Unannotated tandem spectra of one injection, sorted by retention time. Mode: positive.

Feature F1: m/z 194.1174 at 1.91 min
{91.054 | 1; 107.049 | 3; 110.060 | 1; 135.044 | 39; 147.117 | 6; 148.076 | 1; 148.112 | 2; 152.071 | 1; 162.055 | 2; 166.087 | 3; 170.973 | 1; 176.071 | 2; 176.107 | 5; 194.118 | 100}

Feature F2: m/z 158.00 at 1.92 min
{78.997 | 6; 97.008 | 43; 106.992 | 33; 112.076 | 2; 125.003 | 100; 148.018 | 2; 158.003 | 2}

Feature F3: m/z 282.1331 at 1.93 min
{132.081 | 3; 149.096 | 8; 151.075 | 9; 160.076 | 4; 176.107 | 2; 178.086 | 15; 191.107 | 5; 194.118 | 11; 218.118 | 2; 222.113 | 3; 224.092 | 14; 236.128 | 31; 240.123 | 7; 282.133 | 100}

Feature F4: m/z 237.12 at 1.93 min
{86.096 | 3; 93.070 | 3; 120.081 | 100; 138.103 | 4; 140.071 | 3; 173.096 | 3; 177.091 | 3; 191.119 | 4; 192.102 | 3; 213.923 | 3; 219.080 | 7; 219.113 | 14; 220.097 | 4}

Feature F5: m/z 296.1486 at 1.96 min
{88.039 | 24; 94.065 | 4; 111.081 | 28; 149.097 | 3; 166.087 | 3; 178.086 | 4; 186.076 | 5; 192.102 | 6; 194.118 | 3; 236.129 | 9; 238.108 | 22; 250.144 | 32; 278.104 | 5; 296.149 | 100}

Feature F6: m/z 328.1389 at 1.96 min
{80.050 | 12; 93.070 | 16; 126.055 | 11; 173.096 | 18; 191.107 | 20; 200.107 | 12; 218.118 | 20; 237.112 | 11; 246.113 | 20; 264.123 | 38; 282.133 | 25; 292.118 | 13; 310.128 | 100; 328.140 | 77}

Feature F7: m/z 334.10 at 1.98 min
{124.076 | 2; 126.055 | 2; 170.081 | 2; 212.047 | 1; 230.036 | 2; 230.058 | 58; 252.122 | 3; 274.082 | 4; 288.100 | 53; 288.130 | 2; 316.091 | 6; 316.126 | 4; 316.158 | 2; 334.103 | 100}

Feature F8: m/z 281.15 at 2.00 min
{136.076 | 16; 147.080 | 1; 148.112 | 4; 165.055 | 2; 182.081 | 5; 207.113 | 2; 221.094 | 5; 235.108 | 2; 235.145 | 1; 245.129 | 23; 263.103 | 6; 263.139 | 20; 264.086 | 2; 281.150 | 100}

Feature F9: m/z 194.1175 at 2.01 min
{107.049 | 2; 135.044 | 36; 147.117 | 9; 148.076 | 2; 148.112 | 5; 149.060 | 1; 152.070 | 1; 162.055 | 1; 166.086 | 4; 170.973 | 1; 176.070 | 3; 176.107 | 8; 194.118 | 100}

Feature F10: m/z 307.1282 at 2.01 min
{124.076 | 1; 186.076 | 1; 218.118 | 1; 243.112 | 1; 245.129 | 9; 247.108 | 1; 261.122 | 6; 263.139 | 4; 271.107 | 3; 289.084 | 2; 289.118 | 22; 289.149 | 2; 290.102 | 3; 307.129 | 100}

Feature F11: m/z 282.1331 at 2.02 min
{105.070 | 2; 132.081 | 2; 149.096 | 9; 151.075 | 9; 160.076 | 3; 178.086 | 14; 191.107 | 6; 194.118 | 10; 218.118 | 2; 222.113 | 3; 224.092 | 14; 236.128 | 28; 240.123 | 6; 282.133 | 100}

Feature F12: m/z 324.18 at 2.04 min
{163.062 | 28; 218.081 | 2; 232.096 | 1; 264.160 | 1; 278.106 | 2; 279.105 | 1; 279.135 | 2; 288.128 | 1; 306.063 | 1; 306.101 | 6; 306.140 | 3; 306.173 | 2; 307.131 | 3; 324.182 | 100}

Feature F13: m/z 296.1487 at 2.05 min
{88.039 | 15; 111.081 | 65; 148.112 | 6; 166.087 | 5; 174.092 | 6; 186.076 | 9; 192.102 | 11; 204.139 | 5; 212.092 | 6; 232.133 | 5; 238.108 | 32; 250.144 | 79; 278.103 | 5; 296.149 | 100}

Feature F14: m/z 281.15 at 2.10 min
{136.062 | 5; 136.075 | 2; 161.096 | 1; 162.041 | 3; 192.102 | 1; 217.097 | 1; 221.092 | 2; 221.129 | 1; 235.112 | 2; 245.129 | 23; 263.103 | 4; 263.139 | 22; 264.124 | 2; 281.149 | 100}

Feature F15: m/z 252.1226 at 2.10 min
{86.097 | 5; 152.071 | 7; 162.092 | 3; 178.086 | 34; 188.108 | 3; 192.102 | 4; 206.081 | 11; 206.118 | 4; 216.102 | 4; 234.079 | 6; 234.113 | 100; 234.146 | 6; 235.109 | 3; 252.124 | 71}

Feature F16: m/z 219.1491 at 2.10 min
{118.065 | 2; 132.044 | 4; 132.081 | 9; 146.060 | 2; 160.076 | 100; 171.059 | 5; 176.082 | 4; 219.150 | 86}

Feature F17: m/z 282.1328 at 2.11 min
{105.070 | 3; 111.081 | 3; 149.096 | 8; 151.076 | 9; 178.086 | 14; 191.107 | 6; 194.118 | 11; 218.117 | 3; 222.112 | 3; 224.092 | 14; 236.128 | 29; 240.123 | 6; 264.086 | 4; 282.134 | 100}

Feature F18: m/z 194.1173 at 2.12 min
{107.049 | 3; 124.051 | 1; 131.049 | 1; 135.044 | 36; 148.076 | 1; 148.112 | 17; 149.060 | 1; 166.086 | 2; 170.973 | 2; 176.070 | 3; 176.107 | 10; 194.118 | 100}

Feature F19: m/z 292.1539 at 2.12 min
{83.073 | 1; 96.081 | 7; 110.097 | 4; 119.086 | 2; 162.091 | 1; 191.070 | 1; 221.092 | 1; 228.139 | 2; 246.114 | 2; 246.149 | 1; 256.133 | 2; 274.112 | 3; 274.144 | 18; 292.155 | 100}

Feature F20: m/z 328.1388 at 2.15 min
{80.050 | 14; 88.039 | 13; 112.039 | 13; 126.055 | 16; 173.096 | 12; 179.107 | 15; 191.107 | 17; 218.118 | 25; 246.112 | 26; 264.123 | 48; 282.133 | 23; 292.116 | 14; 310.128 | 98; 328.138 | 100}

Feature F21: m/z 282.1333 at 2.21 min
{111.081 | 6; 149.096 | 9; 151.076 | 8; 178.087 | 15; 191.107 | 5; 194.118 | 10; 222.112 | 5; 224.092 | 13; 236.128 | 31; 240.123 | 6; 264.084 | 7; 264.121 | 7; 264.161 | 6; 282.134 | 100}

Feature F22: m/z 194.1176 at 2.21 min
{86.096 | 1; 107.049 | 2; 124.051 | 3; 135.044 | 40; 148.075 | 2; 148.112 | 4; 149.060 | 1; 166.086 | 2; 170.973 | 2; 176.070 | 2; 176.107 | 18; 194.118 | 100}

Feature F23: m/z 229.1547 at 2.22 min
{84.081 | 3; 86.097 | 71; 109.065 | 2; 116.071 | 100; 165.055 | 2; 183.116 | 2; 229.154 | 25}

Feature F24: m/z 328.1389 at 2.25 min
{113.096 | 22; 173.096 | 16; 179.107 | 18; 191.107 | 20; 192.138 | 16; 200.107 | 15; 218.118 | 27; 237.112 | 15; 238.144 | 18; 246.112 | 26; 264.123 | 43; 292.117 | 15; 310.128 | 100; 328.139 | 84}

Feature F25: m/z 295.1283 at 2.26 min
{161.096 | 4; 179.056 | 5; 203.107 | 4; 232.097 | 5; 233.129 | 11; 249.126 | 10; 250.109 | 4; 251.140 | 6; 259.107 | 5; 277.082 | 6; 277.118 | 37; 277.152 | 5; 278.102 | 6; 295.129 | 100}

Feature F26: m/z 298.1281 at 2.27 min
{108.081 | 5; 119.086 | 5; 152.070 | 5; 192.101 | 9; 220.098 | 7; 234.114 | 6; 238.107 | 17; 252.087 | 7; 252.123 | 64; 253.119 | 5; 280.083 | 8; 280.119 | 20; 280.156 | 4; 298.130 | 100}

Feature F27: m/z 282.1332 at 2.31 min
{111.081 | 14; 149.096 | 8; 151.075 | 7; 178.087 | 13; 191.106 | 7; 194.118 | 8; 224.092 | 11; 236.128 | 33; 237.123 | 6; 240.123 | 6; 264.086 | 13; 264.125 | 10; 264.164 | 7; 282.134 | 100}

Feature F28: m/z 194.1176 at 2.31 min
{100.112 | 3; 107.049 | 3; 124.051 | 5; 135.044 | 43; 148.075 | 2; 148.112 | 4; 149.071 | 1; 166.086 | 3; 167.056 | 2; 170.973 | 2; 176.033 | 1; 176.071 | 4; 176.107 | 17; 194.117 | 100}

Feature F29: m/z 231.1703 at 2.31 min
{86.097 | 100; 118.086 | 4; 132.102 | 7; 185.165 | 5; 231.171 | 10}

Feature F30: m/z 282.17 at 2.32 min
{111.081 | 9; 149.096 | 5; 151.075 | 3; 160.076 | 3; 178.086 | 7; 191.107 | 3; 194.118 | 5; 224.092 | 7; 236.093 | 3; 236.128 | 16; 264.083 | 4; 264.124 | 4; 264.163 | 3; 282.170 | 100}

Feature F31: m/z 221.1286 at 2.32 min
{133.101 | 2; 137.059 | 2; 146.084 | 4; 147.080 | 2; 161.096 | 2; 175.075 | 2; 175.124 | 12; 176.107 | 2; 193.061 | 3; 193.134 | 4; 203.044 | 2; 203.081 | 4; 203.118 | 31; 221.129 | 100}

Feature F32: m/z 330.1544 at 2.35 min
{119.086 | 14; 130.050 | 10; 148.061 | 25; 152.071 | 11; 200.092 | 20; 202.123 | 32; 220.134 | 24; 230.118 | 17; 248.128 | 77; 266.139 | 81; 276.123 | 20; 294.133 | 54; 312.144 | 100; 330.154 | 52}

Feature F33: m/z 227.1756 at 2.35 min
{79.054 | 3; 86.097 | 1; 96.081 | 19; 97.065 | 1; 113.107 | 3; 114.092 | 14; 123.081 | 1; 124.076 | 1; 135.080 | 1; 167.070 | 1; 181.086 | 1; 209.130 | 1; 209.165 | 22; 227.176 | 100}

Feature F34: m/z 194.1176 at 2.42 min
{107.049 | 3; 124.051 | 8; 135.044 | 45; 137.083 | 1; 142.062 | 2; 148.076 | 2; 148.112 | 3; 149.060 | 1; 162.092 | 1; 166.087 | 3; 167.057 | 2; 176.070 | 4; 176.107 | 13; 194.118 | 100}

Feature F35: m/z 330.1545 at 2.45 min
{86.097 | 11; 116.071 | 10; 200.092 | 14; 202.123 | 25; 203.108 | 10; 217.119 | 19; 220.134 | 16; 230.118 | 11; 248.128 | 66; 266.139 | 69; 276.123 | 16; 294.133 | 46; 312.144 | 100; 330.152 | 36}

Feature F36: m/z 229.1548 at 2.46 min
{84.045 | 3; 86.097 | 51; 116.071 | 100; 183.113 | 4; 229.154 | 15}

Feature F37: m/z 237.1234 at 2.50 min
{86.097 | 4; 120.081 | 73; 121.076 | 9; 145.101 | 3; 149.060 | 3; 149.096 | 3; 163.075 | 4; 166.087 | 86; 191.118 | 17; 192.102 | 3; 219.077 | 6; 219.114 | 24; 220.097 | 9; 237.124 | 100}

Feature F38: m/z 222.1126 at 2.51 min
{116.071 | 2; 119.049 | 3; 135.044 | 15; 147.068 | 4; 163.039 | 3; 166.086 | 1; 176.070 | 3; 176.107 | 24; 178.122 | 4; 194.116 | 5; 204.064 | 4; 204.102 | 30; 204.138 | 5; 222.113 | 100}

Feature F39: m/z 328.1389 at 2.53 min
{93.070 | 16; 145.101 | 14; 159.081 | 24; 173.096 | 73; 200.107 | 24; 201.091 | 33; 218.118 | 14; 219.102 | 30; 228.102 | 12; 246.113 | 28; 264.123 | 37; 292.117 | 31; 310.128 | 100; 328.138 | 30}

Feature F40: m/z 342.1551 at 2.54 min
{88.039 | 32; 126.055 | 17; 173.096 | 32; 194.103 | 20; 201.091 | 21; 236.114 | 31; 278.103 | 13; 278.138 | 28; 306.098 | 17; 306.134 | 14; 310.151 | 25; 324.108 | 26; 324.144 | 100; 342.156 | 52}

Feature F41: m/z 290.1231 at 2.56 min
{84.045 | 4; 96.045 | 5; 98.060 | 8; 109.029 | 3; 126.055 | 17; 138.055 | 100; 144.066 | 22; 168.066 | 18; 186.076 | 12; 272.132 | 2}

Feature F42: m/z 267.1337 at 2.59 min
{91.054 | 8; 93.070 | 6; 120.081 | 24; 166.086 | 41; 175.076 | 6; 204.102 | 6; 221.131 | 11; 222.113 | 6; 232.097 | 5; 235.109 | 11; 249.087 | 20; 249.124 | 33; 250.106 | 9; 267.135 | 100}

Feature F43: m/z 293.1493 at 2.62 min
{86.097 | 3; 125.060 | 3; 157.086 | 22; 159.081 | 3; 205.098 | 2; 216.123 | 8; 231.150 | 3; 247.111 | 4; 247.145 | 12; 248.092 | 2; 257.127 | 3; 275.103 | 9; 275.139 | 21; 293.150 | 100}

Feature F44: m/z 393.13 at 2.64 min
{231.077 | 11; 271.109 | 6; 283.100 | 9; 301.109 | 7; 311.101 | 22; 313.116 | 12; 315.094 | 8; 317.113 | 11; 327.099 | 15; 329.112 | 53; 347.122 | 19; 357.107 | 45; 375.116 | 100; 393.125 | 58}

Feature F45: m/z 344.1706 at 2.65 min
{166.087 | 12; 175.112 | 14; 202.123 | 58; 203.107 | 15; 206.118 | 17; 212.091 | 11; 220.134 | 12; 230.118 | 14; 248.128 | 11; 262.144 | 66; 280.154 | 58; 308.149 | 41; 326.160 | 100; 344.171 | 69}

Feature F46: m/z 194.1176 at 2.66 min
{86.097 | 4; 102.092 | 2; 107.049 | 2; 135.044 | 34; 136.076 | 3; 137.083 | 1; 148.076 | 1; 149.060 | 1; 158.154 | 2; 166.086 | 1; 170.973 | 1; 176.070 | 3; 176.107 | 5; 194.118 | 100}

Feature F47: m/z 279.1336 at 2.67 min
{122.071 | 2; 124.076 | 2; 163.087 | 30; 173.096 | 2; 217.134 | 8; 219.113 | 2; 233.132 | 4; 234.113 | 2; 235.146 | 3; 247.107 | 4; 261.087 | 5; 261.124 | 23; 262.109 | 2; 279.135 | 100}

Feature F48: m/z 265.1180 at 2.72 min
{86.097 | 5; 203.118 | 7; 204.102 | 3; 219.116 | 8; 220.096 | 4; 221.129 | 16; 229.098 | 31; 229.134 | 3; 230.082 | 9; 247.108 | 63; 247.144 | 15; 248.092 | 35; 248.128 | 5; 265.119 | 100}

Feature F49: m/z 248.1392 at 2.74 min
{132.081 | 3; 159.092 | 25; 160.076 | 100; 177.102 | 53; 201.102 | 11; 219.113 | 13; 230.129 | 6; 231.113 | 4; 248.138 | 56}

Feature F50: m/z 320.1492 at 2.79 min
{96.081 | 2; 202.123 | 7; 202.159 | 3; 212.144 | 2; 230.122 | 3; 230.154 | 63; 240.139 | 4; 246.149 | 10; 256.134 | 2; 258.149 | 23; 276.160 | 8; 302.112 | 6; 302.144 | 4; 320.150 | 100}

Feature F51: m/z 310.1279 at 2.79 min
{93.070 | 17; 95.086 | 18; 145.101 | 24; 159.081 | 28; 173.096 | 100; 177.091 | 27; 200.107 | 23; 201.091 | 47; 219.102 | 36; 237.112 | 23; 246.112 | 24; 264.123 | 19; 292.118 | 23; 310.129 | 81}

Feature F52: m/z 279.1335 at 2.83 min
{84.081 | 4; 137.096 | 3; 143.118 | 7; 145.101 | 3; 173.096 | 4; 199.181 | 5; 233.132 | 7; 234.113 | 3; 235.145 | 3; 243.115 | 4; 261.086 | 4; 261.124 | 35; 262.108 | 5; 279.135 | 100}

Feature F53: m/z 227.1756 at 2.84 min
{83.086 | 4; 100.112 | 100; 135.081 | 2; 167.071 | 2; 209.165 | 29; 227.176 | 46}

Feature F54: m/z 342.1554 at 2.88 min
{145.101 | 15; 159.081 | 14; 173.096 | 100; 177.091 | 21; 200.107 | 12; 201.091 | 64; 233.118 | 26; 278.103 | 22; 278.139 | 11; 296.113 | 12; 306.098 | 16; 324.108 | 32; 324.144 | 69; 342.153 | 41}

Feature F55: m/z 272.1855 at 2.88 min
{81.070 | 2; 84.081 | 2; 91.054 | 1; 93.070 | 2; 95.086 | 2; 105.070 | 2; 107.086 | 1; 128.107 | 6; 208.170 | 2; 226.180 | 3; 236.165 | 13; 254.103 | 2; 254.175 | 18; 272.186 | 100}

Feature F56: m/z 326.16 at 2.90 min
{88.039 | 60; 95.086 | 11; 175.112 | 5; 186.076 | 10; 202.123 | 5; 203.107 | 8; 248.128 | 7; 262.107 | 5; 266.139 | 7; 280.119 | 5; 280.154 | 13; 308.113 | 10; 308.149 | 10; 326.160 | 100}

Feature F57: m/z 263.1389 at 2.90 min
{158.097 | 3; 175.123 | 3; 213.102 | 4; 216.102 | 2; 217.099 | 2; 217.135 | 2; 219.078 | 2; 231.113 | 6; 244.961 | 4; 245.059 | 3; 245.092 | 4; 245.130 | 19; 246.149 | 3; 263.139 | 100}

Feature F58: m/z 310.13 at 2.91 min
{111.081 | 10; 124.112 | 11; 145.102 | 12; 159.081 | 12; 173.096 | 41; 177.091 | 12; 200.107 | 13; 201.091 | 22; 219.102 | 13; 246.112 | 25; 264.121 | 16; 292.082 | 11; 292.119 | 30; 310.129 | 100}

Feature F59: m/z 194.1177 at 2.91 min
{91.054 | 2; 107.049 | 2; 117.070 | 17; 135.044 | 39; 148.076 | 2; 148.112 | 2; 149.060 | 2; 150.091 | 10; 159.081 | 8; 176.034 | 2; 176.071 | 3; 176.107 | 6; 177.091 | 2; 194.118 | 100}

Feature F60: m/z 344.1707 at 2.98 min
{95.086 | 22; 119.086 | 9; 155.107 | 8; 162.076 | 10; 165.091 | 9; 175.112 | 35; 193.123 | 15; 202.123 | 13; 203.107 | 36; 230.118 | 8; 248.128 | 12; 280.154 | 19; 294.133 | 24; 326.160 | 100}

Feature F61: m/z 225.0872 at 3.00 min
{133.076 | 3; 134.083 | 1; 145.076 | 1; 147.055 | 2; 154.159 | 2; 161.071 | 19; 163.033 | 4; 179.082 | 15; 180.089 | 6; 181.076 | 5; 189.066 | 3; 207.077 | 24; 207.113 | 3; 225.087 | 100}

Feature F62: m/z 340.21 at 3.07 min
{152.144 | 9; 166.073 | 4; 234.113 | 3; 246.186 | 7; 248.092 | 3; 276.092 | 3; 276.122 | 3; 276.195 | 3; 294.099 | 3; 294.132 | 3; 322.093 | 4; 322.129 | 9; 322.201 | 44; 340.212 | 100}

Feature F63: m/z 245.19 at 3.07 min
{86.097 | 100; 132.102 | 4; 167.071 | 3; 185.081 | 6; 199.181 | 3; 227.082 | 21; 245.187 | 6}

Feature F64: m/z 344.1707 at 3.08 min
{202.123 | 40; 203.107 | 9; 206.118 | 10; 214.107 | 16; 220.133 | 15; 230.118 | 11; 248.128 | 20; 262.144 | 30; 266.139 | 23; 276.123 | 9; 280.154 | 50; 308.149 | 19; 326.160 | 100; 344.170 | 29}

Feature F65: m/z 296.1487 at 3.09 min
{105.070 | 4; 132.081 | 4; 149.096 | 16; 165.091 | 18; 178.086 | 4; 190.122 | 3; 191.107 | 10; 192.102 | 9; 208.133 | 12; 223.133 | 4; 238.108 | 11; 250.144 | 29; 278.102 | 4; 296.149 | 100}

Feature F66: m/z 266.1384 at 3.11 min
{80.050 | 11; 95.086 | 7; 119.085 | 6; 126.055 | 7; 145.101 | 6; 152.071 | 6; 178.086 | 6; 202.123 | 11; 220.098 | 8; 220.132 | 12; 230.118 | 7; 248.092 | 11; 248.128 | 42; 266.139 | 100}

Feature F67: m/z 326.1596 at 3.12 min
{88.039 | 49; 94.065 | 4; 95.086 | 11; 126.055 | 5; 140.071 | 4; 141.091 | 4; 186.076 | 12; 203.107 | 4; 216.138 | 4; 280.119 | 5; 280.154 | 18; 308.113 | 7; 308.149 | 9; 326.160 | 100}

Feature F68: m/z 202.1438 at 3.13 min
{81.070 | 41; 93.070 | 33; 95.086 | 20; 121.101 | 83; 123.117 | 32; 131.086 | 17; 137.096 | 16; 148.112 | 39; 149.096 | 51; 166.123 | 52; 167.107 | 30; 174.092 | 23; 184.133 | 51; 202.144 | 100}

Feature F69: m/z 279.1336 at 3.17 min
{147.092 | 100; 173.096 | 2; 218.118 | 3; 233.128 | 3; 234.113 | 3; 261.123 | 10; 262.107 | 4; 279.134 | 37}

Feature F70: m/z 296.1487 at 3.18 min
{105.070 | 4; 132.081 | 5; 149.096 | 16; 160.076 | 5; 165.091 | 18; 178.086 | 4; 191.107 | 10; 192.102 | 11; 208.133 | 11; 223.133 | 4; 238.107 | 10; 250.144 | 30; 254.139 | 5; 296.149 | 100}

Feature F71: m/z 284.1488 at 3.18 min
{80.050 | 23; 95.086 | 21; 119.086 | 13; 126.055 | 18; 145.102 | 12; 177.091 | 11; 191.107 | 24; 202.122 | 13; 203.107 | 10; 220.133 | 29; 238.107 | 12; 248.129 | 17; 266.103 | 16; 266.140 | 100}

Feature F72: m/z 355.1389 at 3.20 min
{189.091 | 53; 201.091 | 57; 231.101 | 53; 245.079 | 58; 245.117 | 55; 273.080 | 53; 273.110 | 66; 291.088 | 65; 291.124 | 65; 309.095 | 49; 319.121 | 70; 337.090 | 75; 337.136 | 100; 355.143 | 93}

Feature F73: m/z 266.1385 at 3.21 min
{80.050 | 40; 95.086 | 28; 119.086 | 12; 126.055 | 19; 145.101 | 15; 152.071 | 18; 163.076 | 8; 174.128 | 12; 177.091 | 9; 191.107 | 23; 202.123 | 29; 220.133 | 31; 248.128 | 27; 266.139 | 100}

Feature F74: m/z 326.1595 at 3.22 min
{80.050 | 6; 88.039 | 86; 95.086 | 12; 175.112 | 11; 186.076 | 6; 202.122 | 8; 203.107 | 17; 230.118 | 6; 248.128 | 7; 266.139 | 11; 280.155 | 9; 308.113 | 12; 308.149 | 16; 326.160 | 100}

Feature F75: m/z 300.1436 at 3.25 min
{109.101 | 7; 145.101 | 6; 147.117 | 6; 173.096 | 10; 190.123 | 14; 201.091 | 8; 208.097 | 5; 208.133 | 11; 218.118 | 22; 236.128 | 100; 254.139 | 18; 264.123 | 11; 282.133 | 17; 300.142 | 18}

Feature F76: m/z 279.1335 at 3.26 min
{146.084 | 4; 147.092 | 100; 175.124 | 4; 188.093 | 6; 203.118 | 27; 216.102 | 3; 233.132 | 5; 234.113 | 4; 235.110 | 3; 247.071 | 14; 247.108 | 69; 261.123 | 8; 262.107 | 4; 279.134 | 45}

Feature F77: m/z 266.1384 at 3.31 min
{80.050 | 28; 95.086 | 28; 119.086 | 12; 126.055 | 15; 133.101 | 26; 145.101 | 11; 152.071 | 15; 174.128 | 12; 191.107 | 15; 193.122 | 26; 202.123 | 16; 220.133 | 35; 248.128 | 14; 266.138 | 100}

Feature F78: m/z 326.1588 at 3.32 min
{88.039 | 9; 94.065 | 7; 126.055 | 7; 166.086 | 17; 203.107 | 10; 212.092 | 39; 216.139 | 11; 234.149 | 8; 244.133 | 8; 262.144 | 25; 280.154 | 100; 290.138 | 8; 308.149 | 41; 326.160 | 87}

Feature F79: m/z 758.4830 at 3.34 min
{95.086 | 4; 161.096 | 5; 193.123 | 7; 202.122 | 2; 220.134 | 6; 248.128 | 8; 266.139 | 29; 267.142 | 2; 294.134 | 2; 312.144 | 100; 313.147 | 11; 314.150 | 4}

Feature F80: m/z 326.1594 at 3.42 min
{88.039 | 25; 94.065 | 10; 95.086 | 12; 126.055 | 6; 140.071 | 10; 166.086 | 5; 186.076 | 6; 212.092 | 4; 216.139 | 7; 234.149 | 9; 262.144 | 6; 280.154 | 100; 308.149 | 7; 326.160 | 99}

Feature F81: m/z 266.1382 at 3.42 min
{80.050 | 17; 95.086 | 17; 126.055 | 9; 133.101 | 9; 152.071 | 12; 174.128 | 9; 193.123 | 9; 202.123 | 19; 220.134 | 28; 230.118 | 10; 238.108 | 9; 248.091 | 7; 248.128 | 26; 266.139 | 100}

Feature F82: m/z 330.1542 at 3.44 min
{75.044 | 12; 82.029 | 5; 91.054 | 3; 93.070 | 59; 100.039 | 44; 111.081 | 9; 118.050 | 12; 121.101 | 42; 139.112 | 3; 146.045 | 26; 149.096 | 3; 164.055 | 100; 167.107 | 2; 330.156 | 9}

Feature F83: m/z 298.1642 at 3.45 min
{109.101 | 48; 119.086 | 10; 147.081 | 8; 147.117 | 17; 152.071 | 13; 178.086 | 18; 189.127 | 8; 198.077 | 14; 207.138 | 37; 224.092 | 17; 234.149 | 58; 280.119 | 9; 280.154 | 100; 298.166 | 34}

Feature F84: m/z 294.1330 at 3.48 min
{95.086 | 5; 123.080 | 8; 161.096 | 8; 202.123 | 12; 203.107 | 6; 220.134 | 5; 230.117 | 22; 234.150 | 11; 236.164 | 6; 248.128 | 49; 258.112 | 6; 276.088 | 7; 276.123 | 38; 294.134 | 100}

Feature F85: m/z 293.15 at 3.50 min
{124.076 | 4; 174.091 | 3; 175.099 | 5; 201.090 | 5; 229.086 | 3; 229.124 | 3; 247.098 | 3; 247.143 | 9; 248.128 | 12; 261.124 | 7; 275.102 | 7; 275.139 | 32; 276.122 | 5; 293.150 | 100}

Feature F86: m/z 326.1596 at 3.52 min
{80.050 | 12; 88.039 | 32; 95.086 | 11; 102.055 | 10; 126.055 | 12; 161.096 | 13; 191.107 | 10; 202.123 | 12; 220.133 | 17; 248.128 | 14; 266.138 | 59; 280.154 | 21; 308.149 | 9; 326.160 | 100}

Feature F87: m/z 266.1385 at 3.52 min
{80.050 | 20; 95.086 | 16; 119.086 | 9; 126.055 | 12; 133.101 | 8; 145.101 | 10; 152.071 | 12; 191.107 | 11; 202.123 | 19; 220.133 | 25; 230.118 | 15; 248.091 | 9; 248.129 | 33; 266.139 | 100}

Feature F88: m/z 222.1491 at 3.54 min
{99.044 | 6; 106.065 | 5; 108.081 | 15; 122.097 | 7; 150.092 | 30; 176.070 | 3; 176.107 | 3; 176.144 | 4; 179.107 | 6; 194.118 | 4; 194.154 | 6; 204.102 | 3; 204.139 | 13; 222.149 | 100}

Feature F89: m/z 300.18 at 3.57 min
{84.045 | 5; 93.070 | 20; 95.086 | 12; 107.086 | 19; 130.050 | 7; 135.117 | 6; 148.061 | 24; 153.091 | 7; 180.102 | 9; 200.092 | 5; 226.108 | 13; 236.130 | 5; 236.165 | 29; 282.170 | 100}

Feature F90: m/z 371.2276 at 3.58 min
{89.060 | 62; 173.096 | 43; 201.091 | 58; 219.101 | 49; 243.102 | 58; 247.096 | 47; 261.112 | 75; 279.124 | 42; 289.107 | 100; 307.118 | 80; 325.130 | 43; 335.113 | 81; 335.150 | 45; 353.122 | 67}

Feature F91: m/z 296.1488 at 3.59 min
{94.065 | 16; 121.065 | 3; 132.081 | 5; 164.071 | 9; 178.087 | 62; 206.081 | 6; 224.092 | 100; 296.150 | 22}

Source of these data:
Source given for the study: environmental samples
Instrument: Q Exactive
Preparation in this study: Seawater extracted by PPL solid-phase extraction, eluted with 100% methanol; reverse-phase C18 LC-MS/MS on a Q Exactive in positive electrospray mode.
Material: seawater dissolved organic matter
Extract: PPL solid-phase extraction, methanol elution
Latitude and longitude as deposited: 34.85 N, 121.44 W
Method: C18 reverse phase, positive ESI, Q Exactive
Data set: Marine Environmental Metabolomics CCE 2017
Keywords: Metabolomics, Dissolved Organic Matter, DOM, Environmental Metabolomics
